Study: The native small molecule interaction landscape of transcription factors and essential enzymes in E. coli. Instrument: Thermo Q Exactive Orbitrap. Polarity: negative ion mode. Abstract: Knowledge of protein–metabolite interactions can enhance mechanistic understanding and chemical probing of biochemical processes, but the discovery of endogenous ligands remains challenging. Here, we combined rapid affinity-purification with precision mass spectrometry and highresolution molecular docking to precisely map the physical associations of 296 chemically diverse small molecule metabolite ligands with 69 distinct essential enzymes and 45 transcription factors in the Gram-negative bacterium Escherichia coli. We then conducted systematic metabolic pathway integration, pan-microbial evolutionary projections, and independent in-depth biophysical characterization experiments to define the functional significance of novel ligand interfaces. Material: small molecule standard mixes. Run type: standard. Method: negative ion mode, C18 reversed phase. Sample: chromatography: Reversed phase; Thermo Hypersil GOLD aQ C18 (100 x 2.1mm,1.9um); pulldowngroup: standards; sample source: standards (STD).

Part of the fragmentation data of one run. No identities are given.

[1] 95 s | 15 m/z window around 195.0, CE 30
160.8410 (999), 162.8380 (989), 102.0546 (478), 128.0339 (322), 164.8350 (296), 150.9144 (237), 139.1116 (156), 59.0124 (118), 144.0656 (113), 153.9128 (110), 100.0753 (88), 188.0559 (86), 61.9868 (85), 79.9559 (82), 183.1017 (68), 194.9055 (66), 168.9625 (64), 170.0449 (59), 170.9364 (52), 158.8458 (50), 168.9253 (46), 166.9100 (43), 94.9792 (43), 194.0267 (41), 135.0439 (38), 58.0284 (36), 154.9584 (35), 116.9269 (34)

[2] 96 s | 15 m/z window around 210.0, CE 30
180.9650 (999), 207.0112 (342), 177.9021 (310), 144.0081 (249), 186.9916 (199), 181.9644 (194), 152.9699 (188), 182.9623 (179), 197.9906 (145), 186.9136 (133), 168.9028 (102), 134.9592 (95), 143.0487 (87), 204.0289 (74), 118.9645 (63), 157.8607 (60), 162.9537 (59), 79.9558 (54), 188.9095 (51), 208.9601 (49), 156.9958 (46), 178.9023 (44), 97.7090 (43), 170.9974 (43), 159.8576 (40), 60.7095 (40), 104.2626 (40), 63.8715 (35)

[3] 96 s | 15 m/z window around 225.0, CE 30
196.9427 (999), 184.8756 (377), 182.9532 (297), 202.8862 (295), 178.9321 (293), 201.0071 (270), 219.8443 (242), 138.9636 (183), 221.8422 (165), 198.9393 (158), 186.8733 (152), 185.8745 (130), 224.9379 (129), 184.9498 (108), 204.8820 (100), 168.9474 (90), 170.9428 (86), 154.9580 (86), 177.9022 (79), 180.9542 (78), 180.9274 (75), 187.8715 (74), 156.9532 (74), 210.9487 (63), 214.9143 (60), 182.9049 (57), 154.9463 (57), 212.8943 (56)

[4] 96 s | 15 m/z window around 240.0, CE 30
150.9144 (999), 168.9253 (433), 116.9273 (407), 87.0073 (357), 118.9649 (341), 226.8771 (329), 216.9095 (320), 214.9133 (309), 194.9264 (294), 212.9165 (268), 153.9134 (254), 196.9427 (254), 79.9560 (236), 212.9365 (235), 181.1588 (216), 180.9550 (173), 194.9064 (171), 149.9179 (164), 146.9605 (154), 195.9269 (153), 166.9090 (152), 168.0757 (152), 228.8725 (148), 95.7215 (135), 217.4213 (134), 188.9703 (130), 155.8816 (130), 196.9244 (128)

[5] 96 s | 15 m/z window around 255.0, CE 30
219.8445 (999), 221.8421 (722), 210.9036 (409), 238.8985 (328), 212.8998 (303), 255.2325 (174), 146.9598 (130), 223.8392 (110), 79.9559 (102), 240.8957 (95), 118.9653 (79), 130.9823 (78), 174.9555 (77), 222.8412 (69), 230.8673 (68), 220.8456 (68), 148.9557 (66), 214.9254 (64), 183.0123 (63), 104.9831 (62), 242.2803 (59), 102.9872 (57), 202.8852 (49), 91.7559 (48), 238.3971 (46), 74.2082 (46), 53.2581 (45), 92.3935 (44)

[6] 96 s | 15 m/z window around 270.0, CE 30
146.9605 (999), 174.9549 (749), 118.9650 (495), 180.9551 (437), 248.9229 (234), 136.9308 (208), 192.9342 (208), 138.9274 (185), 139.2767 (165), 182.2295 (165), 138.9170 (159), 192.8879 (158), 83.5836 (151), 68.4750 (150), 54.6638 (137), 102.1808 (137)

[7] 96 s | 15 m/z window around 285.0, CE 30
146.9598 (999), 174.9545 (555), 120.9607 (395), 148.9560 (393), 130.9821 (361), 226.8764 (258), 158.9772 (205), 214.9272 (176), 212.9159 (147), 156.9951 (144), 118.9649 (140), 202.8862 (140), 285.0790 (124), 91.7615 (123), 285.0428 (114), 186.1027 (110), 79.9405 (102), 56.6733 (100), 135.9827 (96), 59.6826 (94), 76.4274 (92), 66.5610 (79)

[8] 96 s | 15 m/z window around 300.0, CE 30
146.9600 (999), 174.9550 (723), 214.9266 (226), 118.9648 (130), 164.9263 (87), 136.9315 (56), 175.9588 (52), 278.9406 (36), 129.1691 (34), 74.9827 (32), 54.2242 (30), 76.4876 (29), 53.1975 (29)

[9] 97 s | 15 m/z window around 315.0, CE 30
146.9603 (999), 290.8794 (679), 174.9556 (553), 288.8814 (451), 219.8454 (277), 80.0335 (251), 118.9649 (249), 185.4699 (245), 71.6449 (217), 52.8765 (216)

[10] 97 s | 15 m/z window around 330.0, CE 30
146.9601 (999), 213.2345 (713), 267.8136 (628), 100.4831 (623), 83.4535 (590), 311.0885 (582), 171.4841 (580), 247.8354 (573), 93.6304 (533), 79.2232 (530), 71.6471 (495), 74.6737 (489), 53.4960 (489), 54.1355 (440)

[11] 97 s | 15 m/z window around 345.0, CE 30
91.7556 (999), 309.0594 (939), 128.5934 (904), 138.9274 (895), 147.1019 (864), 95.2388 (857), 109.3049 (823), 106.5637 (807), 67.9965 (783)

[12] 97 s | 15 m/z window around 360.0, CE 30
91.7556 (999), 264.9001 (844), 236.9045 (769), 308.8885 (646), 196.9432 (609), 300.5995 (568), 144.0069 (464), 195.7574 (442), 261.5331 (433), 75.0076 (420), 59.0122 (379)
